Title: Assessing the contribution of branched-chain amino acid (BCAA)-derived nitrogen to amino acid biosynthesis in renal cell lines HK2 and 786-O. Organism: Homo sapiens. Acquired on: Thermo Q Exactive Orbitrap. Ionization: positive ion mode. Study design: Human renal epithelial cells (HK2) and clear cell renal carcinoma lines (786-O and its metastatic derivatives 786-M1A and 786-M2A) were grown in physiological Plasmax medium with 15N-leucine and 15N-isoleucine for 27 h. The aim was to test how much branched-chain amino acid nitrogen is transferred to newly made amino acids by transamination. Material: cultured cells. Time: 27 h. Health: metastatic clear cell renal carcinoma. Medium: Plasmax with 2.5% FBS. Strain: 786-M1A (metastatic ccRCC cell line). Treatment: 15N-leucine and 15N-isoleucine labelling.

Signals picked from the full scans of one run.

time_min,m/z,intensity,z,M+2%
17.70,273.166,3.3e5,-,-
17.70,646.756,3.1e5,-,-
17.70,270.899,2.8e5,-,-
17.70,414.819,2.3e5,-,-
17.70,122.945,2.2e5,-,-
17.70,482.854,2.1e5,-,-
17.70,690.719,1.7e5,-,-
17.70,442.835,1.6e5,-,-
17.72,434.829,1.0e6,-,-
17.72,558.829,9.9e5,-,-
17.72,496.829,7.6e5,-,-
17.72,580.811,7.6e5,-,-
17.72,456.811,6.5e5,-,-
17.72,518.811,6.3e5,-,-
17.72,98.984,5.5e5,-,-
17.72,374.891,5.3e5,-,-
17.72,664.792,5.3e5,-,-
17.72,324.859,3.2e5,-,-
17.72,642.810,3.0e5,-,-
17.72,352.844,2.9e5,-,-
17.72,494.766,2.9e5,-,-
17.72,726.792,2.8e5,-,-
17.72,562.774,2.7e5,-,-
17.72,566.837,2.3e5,-,-
17.72,390.829,2.1e5,-,-
17.72,708.756,1.8e5,-,-
17.72,600.730,1.8e5,-,-
17.72,565.840,1.8e5,-,-
17.72,242.877,1.7e5,-,-
17.72,666.792,1.5e5,-,-
17.72,534.759,1.4e5,-,-
17.72,286.873,1.3e5,-,-
17.72,201.088,1.2e5,-,-
17.74,412.847,1.1e6,-,-
17.74,540.793,4.2e5,-,-
17.74,574.803,3.6e5,-,-
17.74,80.953,3.4e5,-,-
17.74,374.826,3.2e5,-,-
17.74,624.774,3.2e5,-,-
17.74,428.795,3.0e5,-,-
17.74,346.849,2.2e5,-,-
17.74,344.839,1.9e5,-,-
17.74,618.765,1.7e5,-,-
17.74,730.737,1.6e5,-,-
17.74,560.828,1.4e5,-,-
17.74,498.828,1.4e5,-,-
17.74,702.747,1.3e5,-,-
17.74,258.887,1.3e5,-,-
17.76,322.831,7.1e5,-,-
17.76,284.875,7.1e5,-,-
17.76,308.855,5.5e5,-,-
17.76,202.891,5.4e5,-,-
17.76,244.883,4.3e5,-,-
17.76,366.821,4.0e5,-,-
17.76,144.910,3.1e5,-,-
17.76,178.873,2.9e5,-,-
17.76,596.785,2.8e5,-,-
17.76,534.784,2.4e5,-,-
17.76,512.803,2.2e5,-,-
17.76,474.847,2.2e5,-,-
17.76,450.803,2.0e5,-,-
17.76,472.784,2.0e5,-,-
17.76,428.821,2.0e5,-,-
17.76,430.821,1.8e5,-,-
17.76,324.829,1.7e5,-,-
17.76,452.814,1.5e5,-,-
17.76,330.863,1.4e5,-,-
17.76,640.748,1.4e5,-,-
17.76,556.766,1.2e5,-,-
17.76,202.885,1.1e5,-,-
17.76,480.791,1.0e5,-,-
17.76,436.826,1.0e5,-,-
17.76,206.942,1.0e5,-,-
17.76,259.151,9.8e4,-,-
17.79,284.866,4.9e5,-,-
17.79,388.802,4.4e5,-,-
17.79,96.927,3.6e5,-,-
17.79,240.885,3.2e5,-,-
17.79,144.946,3.1e5,-,-
17.79,284.837,2.4e5,-,-
17.79,180.903,2.0e5,-,-
17.79,300.840,1.6e5,-,-
17.79,186.923,1.4e5,-,-
17.79,368.818,1.1e5,-,-
17.79,144.917,1.1e5,-,-
17.79,390.800,9.8e4,-,-
17.81,218.895,7.2e5,-,-
17.81,144.921,4.7e5,-,-
17.81,218.865,1.5e5,-,-
17.81,144.974,1.5e5,-,-
17.81,327.174,1.4e5,-,-
17.81,260.857,1.4e5,-,-
17.81,298.812,1.3e5,-,-
17.81,340.832,1.0e5,-,-
17.83,216.867,4.7e5,-,-
17.83,144.935,2.3e5,-,-
17.83,406.803,9.2e4,-,-
17.85,234.869,1.6e5,-,-
17.87,364.963,5.1e5,-,-
17.87,179.010,8.4e4,-,-
17.89,277.094,4.5e5,-,-
17.89,251.054,3.9e5,-,-
17.89,178.902,3.3e5,-,-
17.89,120.972,8.6e4,-,-
17.89,156.945,8.3e4,-,-
17.89,152.923,8.3e4,-,-
17.91,243.980,7.9e5,-,-
17.91,288.006,1.2e5,-,-
17.91,255.062,9.2e4,-,-
17.91,144.976,8.2e4,-,-
17.93,129.138,7.2e5,-,-
17.93,366.960,4.8e5,-,-
17.93,332.161,2.0e5,-,-
17.93,368.957,1.8e5,-,-
17.93,219.929,1.4e5,-,-
17.93,245.978,1.2e5,-,-
17.93,122.006,1.1e5,-,-
17.93,317.114,8.5e4,-,-
17.96,177.976,1.1e5,-,-
17.98,98.984,6.8e5,-,-
17.98,166.097,1.0e5,-,-
17.98,112.931,9.5e4,-,-
18.00,198.922,2.9e5,-,-
18.00,139.050,9.5e4,-,-
18.02,388.225,1.3e5,-,-
18.04,232.040,6.0e5,-,-
18.04,252.048,3.8e5,-,-
18.04,301.140,8.1e4,-,-
18.06,706.934,8.0e4,-,-
18.13,96.957,3.7e5,-,-
18.13,272.032,1.7e5,-,-
18.15,136.075,9.0e5,-,-
18.17,128.948,1.0e5,-,-
18.19,212.084,1.4e5,-,-
18.19,707.078,9.3e4,-,-
18.21,137.070,2.4e5,-,-
18.21,132.076,2.4e5,-,-
18.21,162.112,2.2e5,-,-
18.21,486.863,8.1e4,-,-
18.23,182.948,1.1e5,-,-
18.25,327.025,8.2e4,-,-
18.27,137.983,6.0e5,-,-
18.27,124.041,8.6e4,-,-
18.32,98.984,8.5e5,-,-
18.34,147.168,5.1e5,-,-
18.34,101.115,9.6e4,-,-
18.36,203.222,2.1e5,-,-
18.36,85.050,9.5e4,-,-
18.44,414.848,1.1e5,-,-
18.44,199.179,1.0e5,-,-
18.44,184.072,9.6e4,-,-
18.44,327.027,8.6e4,-,-
18.53,98.984,8.6e5,-,-
18.53,618.694,1.2e5,-,-
18.53,710.787,9.1e4,-,-
18.66,546.791,8.5e4,-,-
18.68,618.819,9.8e4,-,-
18.70,137.058,1.3e5,-,-
18.72,160.180,2.2e5,-,-
18.79,237.910,8.5e4,-,-
18.81,619.068,1.5e5,-,-
18.83,326.208,1.0e5,-,-
18.85,710.930,1.1e5,-,-
18.87,98.984,8.8e5,-,-
18.89,158.165,3.2e5,-,-
18.89,706.935,1.2e5,-,-
18.89,220.169,1.0e5,-,-
18.93,104.107,8.9e4,-,-
18.93,212.080,8.5e4,-,-
18.98,209.068,1.0e5,-,-
19.06,388.252,8.9e4,-,-
19.11,618.943,1.1e5,-,-
19.13,244.153,8.7e4,-,-
19.17,186.112,8.0e4,-,-
19.22,711.072,9.2e4,-,-
19.24,710.786,1.0e5,-,-
19.32,374.856,1.5e5,-,-
19.32,618.818,9.6e4,-,-
19.37,212.065,9.4e4,-,-
19.37,127.075,8.4e4,-,-
19.37,82.013,8.0e4,-,-
19.39,98.984,9.0e5,-,-
19.39,156.076,8.8e4,-,-
19.39,709.788,8.1e4,-,-
19.41,140.021,1.5e5,-,-
19.41,710.075,8.4e4,-,-
19.43,212.084,2.0e5,-,-
19.43,139.111,9.4e4,-,-
19.45,188.091,9.2e4,-,-
19.50,98.984,8.5e5,-,-
19.50,271.142,8.9e4,-,-
19.52,618.070,1.1e5,-,-
19.58,618.819,1.1e5,-,-
19.63,147.162,2.9e5,-,-
19.65,164.091,9.2e4,-,-
19.69,212.126,1.2e5,-,-
19.71,135.101,1.1e6,-,-
19.73,173.081,1.3e5,-,-
19.76,98.984,8.8e5,-,-
19.80,212.063,1.0e5,-,-
